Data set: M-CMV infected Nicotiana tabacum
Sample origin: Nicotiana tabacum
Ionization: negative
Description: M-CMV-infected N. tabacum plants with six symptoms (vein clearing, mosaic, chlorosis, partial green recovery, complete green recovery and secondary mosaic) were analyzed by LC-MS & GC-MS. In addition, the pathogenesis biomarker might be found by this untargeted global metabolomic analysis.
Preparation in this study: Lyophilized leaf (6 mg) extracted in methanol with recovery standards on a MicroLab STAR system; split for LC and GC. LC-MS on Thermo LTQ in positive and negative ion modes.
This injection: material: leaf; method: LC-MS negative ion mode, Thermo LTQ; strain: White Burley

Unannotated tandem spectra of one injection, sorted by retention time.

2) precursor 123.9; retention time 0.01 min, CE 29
mz:61.8 int:100
mz:79.2 int:30
mz:79.8 int:61
mz:104.9 int:14
mz:123.9 int:35

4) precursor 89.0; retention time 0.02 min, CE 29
mz:87.7 int:6
mz:88.7 int:100

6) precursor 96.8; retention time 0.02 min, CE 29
mz:52.7 int:3
mz:96.7 int:100

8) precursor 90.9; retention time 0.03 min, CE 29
mz:89.1 int:2
mz:90.9 int:100

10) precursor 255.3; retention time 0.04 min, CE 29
mz:153.2 int:2
mz:165.1 int:3
mz:166.7 int:1
mz:183.4 int:2
mz:193.1 int:4
mz:194.0 int:2
mz:195.0 int:11
mz:210.1 int:6
mz:211.3 int:26
mz:212.4 int:3
mz:223.3 int:4
mz:224.7 int:3
mz:226.3 int:4
mz:228.0 int:3
mz:234.2 int:3
mz:235.6 int:9
mz:237.0 int:44
mz:238.2 int:12
mz:240.9 int:10
mz:242.3 int:20
mz:251.8 int:3
mz:255.3 int:100

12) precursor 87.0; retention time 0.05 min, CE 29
mz:85.8 int:6
mz:86.7 int:100

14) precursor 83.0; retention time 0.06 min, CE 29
mz:82.8 int:100

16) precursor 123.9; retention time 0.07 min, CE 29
mz:61.7 int:100
mz:79.0 int:13
mz:79.7 int:68
mz:104.7 int:3
mz:123.8 int:29

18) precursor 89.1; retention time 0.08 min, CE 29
mz:88.8 int:100

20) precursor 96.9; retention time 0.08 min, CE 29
mz:52.7 int:3
mz:96.8 int:100

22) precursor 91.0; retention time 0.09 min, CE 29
mz:89.7 int:15
mz:90.7 int:100

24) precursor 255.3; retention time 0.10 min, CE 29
mz:97.8 int:2
mz:154.8 int:6
mz:179.4 int:6
mz:193.2 int:3
mz:196.3 int:4
mz:197.0 int:2
mz:200.3 int:2
mz:209.0 int:2
mz:209.9 int:2
mz:211.1 int:24
mz:212.0 int:5
mz:212.8 int:2
mz:216.8 int:4
mz:225.3 int:3
mz:226.7 int:2
mz:230.8 int:7
mz:236.0 int:15
mz:237.1 int:57
mz:238.0 int:7
mz:241.3 int:12
mz:255.1 int:100

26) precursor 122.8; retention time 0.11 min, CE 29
mz:58.7 int:4
mz:77.9 int:11
mz:93.7 int:5
mz:103.9 int:6
mz:104.9 int:10
mz:122.8 int:100

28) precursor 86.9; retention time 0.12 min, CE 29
mz:85.9 int:8
mz:86.8 int:100

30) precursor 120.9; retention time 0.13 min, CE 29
mz:60.6 int:2
mz:91.9 int:2
mz:92.9 int:11
mz:102.7 int:5
mz:120.7 int:100

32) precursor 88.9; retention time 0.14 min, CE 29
mz:87.9 int:6
mz:88.8 int:100

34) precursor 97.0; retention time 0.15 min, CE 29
mz:52.8 int:4
mz:96.8 int:100

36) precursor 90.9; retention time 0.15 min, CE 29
mz:59.9 int:1
mz:70.9 int:1
mz:88.8 int:2
mz:90.8 int:100

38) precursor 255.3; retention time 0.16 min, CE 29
mz:111.1 int:5
mz:141.0 int:4
mz:153.1 int:2
mz:192.8 int:4
mz:209.0 int:2
mz:210.8 int:20
mz:212.5 int:6
mz:213.1 int:10
mz:219.8 int:3
mz:225.3 int:2
mz:226.1 int:4
mz:231.1 int:10
mz:232.7 int:7
mz:234.4 int:4
mz:237.1 int:56
mz:237.8 int:9
mz:246.1 int:6
mz:251.9 int:3
mz:255.4 int:100

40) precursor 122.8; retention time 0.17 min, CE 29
mz:59.7 int:3
mz:77.8 int:7
mz:94.1 int:1
mz:104.0 int:4
mz:105.0 int:2
mz:108.0 int:1
mz:122.8 int:100

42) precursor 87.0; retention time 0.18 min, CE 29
mz:85.9 int:13
mz:86.6 int:100

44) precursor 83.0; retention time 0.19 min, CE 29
mz:82.7 int:100

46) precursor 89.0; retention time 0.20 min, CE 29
mz:71.0 int:1
mz:88.7 int:100

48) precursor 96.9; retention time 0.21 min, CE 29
mz:52.8 int:3
mz:96.8 int:100

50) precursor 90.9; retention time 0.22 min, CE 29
mz:88.7 int:2
mz:90.9 int:100

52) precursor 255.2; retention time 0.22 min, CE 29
mz:134.1 int:5
mz:140.2 int:3
mz:140.8 int:4
mz:152.0 int:4
mz:169.0 int:3
mz:171.9 int:3
mz:178.1 int:9
mz:192.1 int:3
mz:193.9 int:8
mz:197.1 int:12
mz:211.1 int:11
mz:216.2 int:4
mz:218.0 int:4
mz:235.9 int:10
mz:237.0 int:66
mz:237.9 int:26
mz:239.0 int:5
mz:241.1 int:25
mz:255.3 int:100

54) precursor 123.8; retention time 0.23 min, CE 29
mz:61.8 int:100
mz:79.6 int:75
mz:104.0 int:3
mz:123.9 int:34

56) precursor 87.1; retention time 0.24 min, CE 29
mz:86.0 int:7
mz:86.8 int:100

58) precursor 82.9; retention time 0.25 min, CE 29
mz:82.8 int:100

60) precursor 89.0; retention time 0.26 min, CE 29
mz:88.7 int:100

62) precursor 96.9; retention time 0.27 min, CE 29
mz:52.6 int:4
mz:96.7 int:100

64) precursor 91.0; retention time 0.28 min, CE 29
mz:89.9 int:27
mz:90.8 int:100

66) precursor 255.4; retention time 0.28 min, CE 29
mz:120.7 int:3
mz:171.2 int:1
mz:190.9 int:8
mz:195.0 int:2
mz:209.1 int:5
mz:210.1 int:2
mz:211.1 int:6
mz:212.1 int:2
mz:216.9 int:2
mz:226.1 int:2
mz:230.0 int:2
mz:230.7 int:3
mz:234.4 int:9
mz:237.1 int:45
mz:238.2 int:3
mz:255.3 int:100

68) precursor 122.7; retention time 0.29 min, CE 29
mz:58.9 int:1
mz:59.8 int:6
mz:77.9 int:7
mz:101.9 int:1
mz:103.9 int:3
mz:104.9 int:3
mz:122.9 int:100

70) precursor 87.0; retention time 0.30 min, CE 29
mz:85.8 int:8
mz:86.6 int:100

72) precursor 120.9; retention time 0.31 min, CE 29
mz:60.7 int:2
mz:91.8 int:2
mz:92.9 int:13
mz:102.7 int:3
mz:120.7 int:100

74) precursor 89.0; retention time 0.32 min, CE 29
mz:87.9 int:9
mz:88.8 int:100

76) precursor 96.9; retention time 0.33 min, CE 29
mz:52.7 int:3
mz:96.7 int:100

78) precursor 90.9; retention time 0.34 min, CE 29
mz:72.0 int:1
mz:88.9 int:1
mz:90.8 int:100

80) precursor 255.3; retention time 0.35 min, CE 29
mz:167.0 int:2
mz:169.0 int:8
mz:194.0 int:3
mz:197.3 int:4
mz:209.0 int:3
mz:210.9 int:6
mz:212.0 int:3
mz:214.9 int:3
mz:226.1 int:3
mz:227.1 int:4
mz:228.0 int:4
mz:234.2 int:4
mz:237.2 int:65
mz:238.2 int:4
mz:255.3 int:100

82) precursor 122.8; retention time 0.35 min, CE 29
mz:59.8 int:3
mz:77.7 int:7
mz:78.8 int:3
mz:92.9 int:3
mz:93.9 int:2
mz:103.8 int:3
mz:104.9 int:9
mz:105.8 int:2
mz:123.0 int:100

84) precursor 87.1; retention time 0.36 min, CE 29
mz:85.8 int:6
mz:86.7 int:100

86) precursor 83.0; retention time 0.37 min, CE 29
mz:82.0 int:5
mz:82.7 int:100

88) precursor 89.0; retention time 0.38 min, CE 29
mz:87.9 int:7
mz:88.8 int:100

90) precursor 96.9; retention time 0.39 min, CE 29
mz:52.7 int:3
mz:96.7 int:100

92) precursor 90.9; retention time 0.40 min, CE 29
mz:76.9 int:1
mz:89.0 int:1
mz:90.8 int:100

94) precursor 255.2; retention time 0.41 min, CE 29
mz:124.1 int:5
mz:131.0 int:4
mz:185.1 int:2
mz:191.8 int:3
mz:196.1 int:4
mz:198.0 int:4
mz:211.3 int:6
mz:212.0 int:5
mz:214.6 int:4
mz:222.7 int:9
mz:227.0 int:4
mz:228.1 int:4
mz:231.7 int:3
mz:235.6 int:8
mz:236.2 int:9
mz:237.1 int:56
mz:244.9 int:5
mz:255.3 int:100

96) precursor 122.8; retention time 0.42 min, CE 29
mz:58.8 int:8
mz:59.7 int:10
mz:77.9 int:8
mz:93.9 int:2
mz:103.8 int:5
mz:104.9 int:12
mz:122.8 int:100

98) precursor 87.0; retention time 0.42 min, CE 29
mz:86.7 int:100

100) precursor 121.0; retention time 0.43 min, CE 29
mz:60.8 int:1
mz:92.8 int:13
mz:102.7 int:4
mz:120.8 int:100

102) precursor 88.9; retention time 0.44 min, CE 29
mz:58.9 int:1
mz:71.0 int:1
mz:88.8 int:100

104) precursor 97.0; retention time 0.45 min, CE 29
mz:52.6 int:4
mz:96.7 int:100

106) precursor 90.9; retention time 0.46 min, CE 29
mz:73.0 int:1
mz:88.8 int:2
mz:90.8 int:100

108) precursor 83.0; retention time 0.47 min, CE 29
mz:82.7 int:100

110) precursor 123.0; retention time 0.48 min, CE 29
mz:59.9 int:5
mz:61.7 int:3
mz:76.9 int:1
mz:77.9 int:2
mz:79.6 int:3
mz:91.9 int:1
mz:104.2 int:6
mz:104.9 int:6
mz:120.8 int:1
mz:122.8 int:100

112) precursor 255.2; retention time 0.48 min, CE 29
mz:80.9 int:3
mz:97.1 int:1
mz:161.3 int:2
mz:170.1 int:1
mz:181.0 int:2
mz:183.4 int:7
mz:193.1 int:5
mz:194.4 int:2
mz:196.2 int:3
mz:209.8 int:12
mz:210.9 int:5
mz:223.5 int:1
mz:237.1 int:36
mz:238.2 int:11
mz:239.7 int:6
mz:242.8 int:4
mz:247.5 int:6
mz:255.2 int:100

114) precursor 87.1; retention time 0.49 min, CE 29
mz:86.0 int:11
mz:86.7 int:100

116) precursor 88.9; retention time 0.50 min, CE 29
mz:87.9 int:7
mz:88.8 int:100

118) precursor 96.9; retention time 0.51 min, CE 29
mz:52.7 int:3
mz:96.6 int:100

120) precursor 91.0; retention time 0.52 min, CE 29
mz:88.8 int:2
mz:90.9 int:100
